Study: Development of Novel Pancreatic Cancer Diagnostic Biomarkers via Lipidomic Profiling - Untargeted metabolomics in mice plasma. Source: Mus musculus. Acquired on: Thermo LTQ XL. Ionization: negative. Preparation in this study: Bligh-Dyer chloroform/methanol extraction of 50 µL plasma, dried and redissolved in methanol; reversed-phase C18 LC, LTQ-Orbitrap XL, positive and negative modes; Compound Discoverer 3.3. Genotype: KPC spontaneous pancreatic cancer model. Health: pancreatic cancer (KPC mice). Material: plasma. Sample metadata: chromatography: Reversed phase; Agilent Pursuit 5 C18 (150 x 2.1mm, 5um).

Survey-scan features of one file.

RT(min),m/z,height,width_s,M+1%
4.88,191.0,7.2e5,4,-
4.90,247.1,3.4e5,4,-
4.92,173.0,1.5e5,3,-
4.92,490.3,1.3e5,3,-
4.93,169.0,1.5e5,6,-
4.98,375.3,1.4e6,4,23
4.98,411.3,7.6e5,5,-
4.98,413.3,2.5e5,5,-
4.99,391.3,8.0e6,4,25
5.01,377.3,2.4e6,5,22
5.01,379.3,7.6e5,5,-
5.01,427.3,2.9e5,4,-
5.01,489.3,1.4e6,5,31
5.01,354.3,9.9e5,4,-
5.01,310.3,4.7e5,5,-
5.04,205.0,8.1e5,5,-
5.05,402.3,4.7e5,8,-
5.05,551.3,1.5e5,3,-
5.06,421.3,2.1e5,4,-
5.07,417.3,1.8e6,4,27
5.07,397.4,8.8e4,2,-
5.08,453.3,2.1e5,3,-
5.08,873.5,1.2e5,3,-
5.13,115.6,2.1e5,4,-
5.13,849.5,1.8e5,3,-
5.14,146.3,2.0e5,4,-
5.16,885.5,1.3e6,8,48
5.17,115.6,2.9e5,4,-
5.17,146.3,2.4e5,11,-
5.17,115.6,2.0e5,16,-
5.17,77.4,2.0e5,5,-
5.17,93.6,1.9e5,4,-
5.17,106.2,1.7e5,6,-
5.18,354.3,2.0e6,5,19
5.19,489.3,2.5e6,6,29
5.19,465.3,4.4e5,9,31
5.20,77.4,1.9e5,8,-
5.20,93.6,1.8e5,11,-
5.21,77.4,1.7e5,16,-
5.21,861.5,1.4e5,3,-
5.27,503.3,1.1e7,6,31
5.27,368.3,7.9e6,6,23
5.27,324.3,3.3e6,6,21
5.27,459.3,1.8e5,3,-
5.32,402.3,7.5e5,3,29
5.32,374.3,1.9e5,3,-
5.32,857.5,1.7e5,2,-
5.33,146.3,2.2e5,4,-
5.33,393.2,1.9e5,2,-
5.35,367.2,4.1e5,3,-
5.35,411.4,2.0e5,9,-
5.36,353.3,4.2e5,4,-
5.36,431.3,3.7e5,3,-
5.36,370.3,2.6e5,9,-
5.36,397.4,2.4e5,10,-
5.36,393.3,2.1e5,2,-
5.37,383.4,3.0e5,11,-
5.37,355.3,2.8e5,10,-
5.37,169.0,1.7e5,9,-
5.38,247.1,5.1e5,6,-
5.43,473.3,4.1e5,4,-
5.43,338.3,4.0e5,4,-
5.43,321.3,2.9e5,6,-
5.43,425.4,1.2e5,4,-
5.44,369.3,3.7e5,11,-
5.46,901.5,4.0e5,4,54
5.46,115.6,3.4e5,5,-
5.46,115.6,2.8e5,4,-
5.46,115.6,2.4e5,7,-
5.46,93.6,2.2e5,4,-
5.46,106.2,2.0e5,3,-
5.46,521.3,1.7e5,2,-
5.47,386.3,2.5e5,3,-
5.48,146.3,2.3e5,10,-
5.49,503.3,1.2e6,4,29
5.49,368.3,7.9e5,4,-
5.49,459.3,3.0e5,3,-
5.49,877.5,2.1e5,6,-
5.51,337.3,2.7e5,5,-
5.52,419.3,7.0e6,5,27
5.52,403.3,1.4e6,5,26
5.52,455.3,5.8e5,4,-
5.52,441.3,4.6e5,5,-
5.52,457.3,2.0e5,2,-
5.52,439.3,1.3e6,5,26
5.55,352.3,5.6e5,6,22
5.55,487.3,5.4e5,6,31
5.55,370.3,3.5e5,5,-
5.55,579.4,2.0e5,4,-
5.55,505.3,1.9e5,3,-
5.57,521.3,1.5e5,3,-
5.58,386.3,2.7e5,4,-
5.58,397.4,1.1e5,25,-
5.60,449.3,3.5e5,4,24
5.60,411.4,9.4e4,24,-
5.65,445.3,4.9e6,5,30
5.65,481.3,3.9e5,5,31
5.65,483.3,1.5e5,4,-
5.65,383.4,1.1e5,25,-
5.65,369.3,9.5e4,13,-
5.66,115.6,8.9e4,5,-
5.66,146.3,8.0e4,29,-
5.66,425.4,7.7e4,27,-
5.67,433.3,1.6e5,3,-
5.67,115.6,9.8e4,6,-
5.67,77.4,6.8e4,6,-
5.70,433.3,1.8e5,4,-
5.74,885.5,1.1e5,7,-
5.75,115.6,8.7e4,20,-
5.75,115.6,6.4e4,4,-
5.75,439.4,5.7e4,6,-
5.78,352.3,2.0e6,5,23
5.78,487.3,1.3e6,5,30
5.81,473.3,1.7e6,4,30
5.82,338.3,2.6e6,4,23
5.82,531.4,1.7e5,4,-
5.82,396.3,1.3e5,4,-
5.83,324.3,7.2e4,4,-
5.87,369.3,6.1e4,4,-
5.87,250.1,5.6e4,4,-
5.87,299.3,5.1e4,14,-
5.87,257.2,4.3e4,12,-
5.88,439.4,6.0e4,14,-
5.88,313.3,4.6e4,13,-
5.88,271.2,4.4e4,4,-
5.93,533.3,1.8e5,4,31
5.93,77.4,4.4e4,4,-
5.94,398.3,2.9e5,5,25
5.96,719.6,2.0e5,5,46
5.96,729.6,1.8e5,6,55
5.96,139.0,4.6e4,17,-
5.97,699.6,8.7e4,5,-
6.00,181.0,4.4e4,14,-
6.05,366.3,4.5e5,6,23
6.05,501.3,3.5e5,6,34
6.06,415.3,8.8e4,4,-
6.06,550.4,7.1e4,3,-
6.07,644.6,8.3e4,5,-
6.07,249.0,7.8e4,19,-
6.10,643.6,2.1e5,6,-
6.10,113.0,2.0e5,37,-
6.10,653.6,1.9e5,6,41
6.10,645.5,5.7e4,3,-
6.16,380.4,1.0e6,7,25
6.16,398.3,6.0e5,5,23
6.16,533.3,3.7e5,4,27
6.17,515.4,8.2e5,6,33
6.18,414.3,3.9e5,5,29
6.18,549.3,2.7e5,5,38
6.18,370.3,1.4e5,5,-
6.26,327.3,3.2e4,9,-
6.26,425.4,3.0e4,10,-
6.28,366.3,3.9e5,5,24
6.28,501.3,3.4e5,5,32
6.31,473.4,5.8e4,5,-
6.33,243.2,3.6e4,15,-
6.34,411.4,4.5e4,10,-
6.35,271.2,3.7e4,12,-
6.36,397.4,3.8e4,7,-
6.37,173.1,4.5e4,13,-
6.38,115.6,3.8e4,9,-
6.43,380.4,2.3e6,6,25
6.43,515.4,1.5e6,7,32
6.43,471.4,4.5e4,5,-
6.45,336.4,6.2e4,6,-
6.49,744.6,1.6e5,5,40
6.50,800.5,6.4e4,6,-
6.50,115.6,5.0e4,15,-
6.50,146.3,4.3e4,24,-
6.50,77.4,3.1e4,14,-
6.54,173.1,3.7e4,17,-
6.57,285.2,2.4e4,15,-
6.57,669.6,2.1e4,15,-
6.58,173.0,2.3e5,41,-
6.58,850.6,3.3e4,4,-
6.58,229.2,2.7e4,18,-
6.58,243.2,2.6e4,11,-
6.58,299.3,2.3e4,16,-
6.60,257.2,2.6e4,17,-
6.60,313.3,2.3e4,4,-
6.61,115.6,3.9e4,6,-
6.61,271.2,2.4e4,9,-
6.64,250.1,8.0e4,50,-
6.64,826.6,6.6e4,7,49
6.64,239.1,2.9e4,48,-
6.65,138.0,2.9e4,12,-
6.65,207.0,2.1e4,3,-
6.70,193.0,4.2e4,14,-
6.70,160.9,3.6e4,16,-
6.75,747.6,1.4e5,6,48
6.75,313.3,1.8e4,5,-
6.83,187.0,1.2e5,18,-
6.84,103.0,1.3e5,33,-
6.84,175.0,7.6e4,27,-
6.84,207.0,3.8e4,16,-
6.84,851.6,3.2e4,7,-
6.85,513.3,3.4e4,5,-
6.87,850.6,6.6e4,8,-
6.87,763.5,2.6e4,4,-
6.91,762.5,4.9e4,6,-
6.91,138.0,2.1e4,17,-
6.91,425.4,1.6e4,5,-
6.92,356.3,3.3e4,5,-
6.93,582.5,9.2e4,6,35
7.00,826.6,6.4e4,8,44
7.01,738.5,1.8e4,4,-
7.13,764.5,1.0e4,4,-
7.15,802.6,7.7e4,10,51
7.16,714.5,2.0e4,6,-
7.16,229.0,1.3e4,16,-
7.17,285.2,1.1e4,6,-
7.20,451.3,1.5e4,3,-
7.25,187.0,1.2e5,7,-
7.25,828.6,6.0e4,9,45
7.25,207.0,3.9e4,6,-
7.26,175.0,1.0e5,7,-
7.28,584.5,3.2e4,4,-
7.29,160.9,5.0e4,4,-
7.29,193.0,4.7e4,3,-
7.32,173.1,6.9e4,3,-
7.36,113.0,4.0e5,5,-
7.36,521.3,2.0e5,6,-
7.36,169.0,1.3e5,26,-
7.36,257.2,1.2e5,10,-
7.36,229.2,9.0e4,11,-
7.37,495.3,5.7e5,8,27
7.37,470.3,1.5e5,8,-
7.37,299.3,1.4e5,10,-
7.37,327.3,1.4e5,10,-
7.37,115.5,1.2e5,7,-
7.37,411.4,1.0e5,5,-
7.37,341.3,1.0e5,10,-
7.37,439.4,1.0e5,9,-
7.37,243.2,1.0e5,10,-
7.37,467.4,8.4e4,5,-
7.37,139.0,8.4e4,8,-
7.37,383.4,8.0e4,9,-
7.40,115.5,1.5e5,7,-
7.40,146.2,1.3e5,9,-
7.40,115.6,1.0e5,3,-
7.40,77.4,9.4e4,3,-
7.40,355.3,9.0e4,11,-
7.41,722.5,5.9e5,5,44
7.41,469.3,4.6e5,8,-
7.41,285.2,1.2e5,10,-
7.41,313.3,1.2e5,10,-
7.41,271.2,1.1e5,10,-
7.41,369.3,9.0e4,10,-
7.42,453.4,9.1e4,9,-
7.43,515.4,1.6e5,5,-
7.43,748.5,1.3e5,4,-
7.43,425.4,7.3e4,3,-
7.46,103.0,6.1e4,5,-
7.47,173.0,4.1e5,9,-
7.47,160.9,7.1e4,4,-
7.48,193.0,6.5e4,4,-
7.52,173.1,3.9e4,12,-
7.52,115.5,3.7e4,11,-
7.54,187.1,2.6e4,8,-
7.58,201.0,2.2e4,18,-
7.59,138.0,2.3e4,40,-
7.60,816.6,3.4e4,6,-
7.60,812.6,2.5e4,5,-
7.60,159.0,1.7e4,5,-
7.61,171.0,1.8e4,37,-
7.67,778.6,3.5e4,6,-
7.72,145.0,1.9e4,13,-
7.74,878.6,2.5e4,7,-
7.79,804.6,6.5e4,8,44
7.82,207.0,4.0e4,24,-
7.84,175.0,8.7e4,25,-
7.90,103.0,1.5e5,31,-
7.92,854.6,5.1e4,10,54
7.94,572.4,2.1e4,6,-
7.98,766.5,3.2e4,7,49
7.98,153.0,1.8e4,33,-
7.99,145.0,1.7e4,7,-
7.99,495.3,1.5e4,8,-
8.05,251.1,1.0e4,7,-
8.17,187.0,1.3e5,10,-
8.17,742.5,2.4e4,7,-
8.24,173.0,2.9e5,30,-
8.24,830.6,9.9e4,20,47
8.24,250.1,8.1e4,113,-
8.24,193.0,3.8e4,7,-
8.24,160.9,3.5e4,9,-
8.24,138.0,3.0e4,69,-
8.24,201.0,2.8e4,7,-
8.25,239.1,2.8e4,103,-
8.25,774.5,2.0e4,3,-
8.26,669.6,2.5e4,8,-
8.29,171.0,1.9e4,3,-
8.33,155.0,2.6e4,12,-
8.38,201.1,2.5e4,14,-
8.38,199.0,2.1e4,10,-
8.39,145.1,2.1e4,7,-
8.45,175.0,2.5e4,10,-
8.46,750.5,2.9e4,5,-
8.46,193.0,2.2e4,7,-
8.49,160.9,2.3e4,6,-
8.54,543.5,5.7e4,8,-
8.55,856.6,3.5e4,12,-
8.55,327.3,2.5e4,19,-
8.56,609.6,3.8e4,6,-
8.56,115.5,3.1e4,2,-
8.56,146.2,2.6e4,26,-
8.61,145.1,2.0e4,4,-
8.70,249.0,5.3e4,21,-
8.70,215.1,2.4e4,7,-
8.71,181.0,4.0e4,22,-
8.71,157.0,3.5e4,42,-
8.72,173.1,5.2e4,125,-
8.72,139.0,3.3e4,42,-
8.72,313.3,3.1e4,42,-
8.72,316.9,2.2e4,9,-
8.73,187.1,3.4e4,42,-
8.73,115.5,2.8e4,57,-
8.77,159.1,2.0e4,7,-
8.82,201.1,3.0e4,33,-
8.89,199.0,2.2e4,26,-
8.89,327.3,2.2e4,4,-
8.90,215.1,2.3e4,5,-
8.90,145.1,2.1e4,5,-
9.03,832.6,6.0e4,14,50
9.03,527.4,3.7e4,7,-
9.09,669.6,2.0e4,8,-
9.18,855.7,3.2e4,10,-
9.18,146.2,2.3e4,41,-
9.28,229.2,4.8e4,74,-
9.28,327.3,3.1e4,25,-
9.28,355.3,3.1e4,9,-
9.28,201.1,2.8e4,34,-
9.28,341.3,2.5e4,7,-
9.29,187.1,3.2e4,28,-
9.43,690.6,4.1e4,7,-
9.60,527.4,7.0e4,8,-
9.65,854.7,7.9e4,11,-
9.65,684.6,7.4e4,11,-
9.65,828.7,3.4e4,6,-
9.71,316.9,1.2e5,41,-
9.71,710.6,6.7e4,9,-
9.71,115.5,5.0e4,18,-
9.71,146.2,4.3e4,12,-
9.73,187.1,3.0e4,15,-
9.82,299.3,4.3e4,70,-
9.84,139.0,5.9e4,59,-
9.84,243.2,3.7e4,76,-
9.84,327.3,3.3e4,19,-
9.85,113.0,4.1e5,62,-
9.85,285.2,4.6e4,74,-
9.85,157.0,4.6e4,62,-
9.85,257.2,4.2e4,72,-
9.85,313.3,4.0e4,68,-
9.85,271.2,3.9e4,74,-
9.85,201.1,3.1e4,11,-
9.86,571.5,1.2e5,10,38
9.94,249.0,1.9e5,50,-
9.94,181.0,1.0e5,59,-
9.96,384.9,3.7e4,36,-
10.09,103.0,3.9e4,56,-
10.15,155.0,6.7e4,59,-
10.15,239.0,3.1e4,44,-
10.15,201.1,2.5e4,21,-
10.15,327.3,2.3e4,17,-
10.24,341.3,1.8e4,10,-
10.26,187.1,2.2e4,3,-
10.38,857.7,8.4e4,14,55
10.38,187.0,3.8e4,41,-
10.38,115.6,2.9e4,5,-
10.38,146.2,2.7e4,19,-
10.38,115.6,2.3e4,3,-
10.38,77.4,2.2e4,5,-
10.39,669.6,2.2e4,11,-
10.39,93.6,1.7e4,5,-
10.41,698.6,4.9e4,11,-
10.50,229.2,3.2e4,155,-
10.50,201.1,2.4e4,11,-
10.50,641.6,2.0e4,7,-
10.55,327.3,2.5e4,10,-
10.66,115.6,3.0e4,30,-
10.68,666.6,4.9e4,10,-
10.70,692.6,1.5e5,13,49
10.70,682.6,4.4e4,12,-
10.83,115.6,2.8e4,7,-
10.93,299.3,3.2e4,88,-
10.93,187.1,2.5e4,54,-
11.02,115.6,2.7e4,5,-
11.09,285.2,3.0e4,279,-
11.11,327.3,2.0e4,7,-
11.33,712.6,4.5e4,11,-
11.66,680.6,3.8e4,11,-
11.67,175.0,2.9e4,96,-
11.76,599.5,1.4e5,13,43
11.77,243.2,2.5e4,62,-
11.85,313.3,2.4e4,18,-
11.85,141.0,2.2e4,27,-
11.93,187.0,2.1e4,9,-
12.20,129.0,2.6e4,31,-
12.41,187.0,2.5e4,22,-
12.41,115.6,2.2e4,14,-
